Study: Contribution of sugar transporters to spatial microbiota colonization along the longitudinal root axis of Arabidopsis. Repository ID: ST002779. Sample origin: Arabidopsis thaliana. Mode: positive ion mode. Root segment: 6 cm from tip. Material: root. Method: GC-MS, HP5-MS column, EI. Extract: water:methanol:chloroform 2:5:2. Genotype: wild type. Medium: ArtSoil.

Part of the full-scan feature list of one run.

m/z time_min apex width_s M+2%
77.023 5.24 2.1e5 3 -
184.042 5.24 1.3e5 1 4
134.044 5.24 9.9e4 1 4
214.052 5.24 5.4e4 1 -
78.028 5.24 2.9e4 39 -
73.048 5.26 6.8e5 2 -
200.073 5.26 4.4e5 1 4
75.027 5.26 3.5e5 21 -
68.996 5.26 7.6e4 15 -
89.043 5.26 6.7e4 1 7
74.048 5.26 6.0e4 1 -
108.026 5.26 5.7e4 1 -
80.033 5.26 5.2e4 1 -
88.058 5.26 4.2e4 1 -
199.053 5.26 3.8e4 1 -
76.027 5.26 2.9e4 21 -
110.022 5.26 2.5e4 2 -
146.083 5.27 3.9e4 9 -
86.043 5.27 2.4e4 11 -
148.070 5.28 2.7e4 10 -
191.006 5.29 4.0e4 1 -
207.035 5.29 3.8e4 1 16
267.022 5.29 2.6e4 1 8
281.055 5.29 7.7e5 1 18
221.087 5.29 2.1e5 1 12
265.023 5.29 1.3e5 1 -
248.991 5.29 7.3e4 1 -
192.986 5.29 3.9e4 1 -
133.017 5.29 3.6e4 1 -
263.115 5.29 3.6e4 1 -
266.023 5.29 3.4e4 1 -
79.043 5.30 1.3e5 110 -
89.043 5.44 2.7e4 1 9
113.054 5.46 3.4e5 1 3
128.077 5.46 2.9e4 1 -
281.054 5.52 3.3e4 1 18
73.048 5.57 2.1e5 2 -
89.041 5.57 4.9e4 2 -
104.054 5.57 3.4e4 1 -
74.047 5.57 3.2e4 1 -
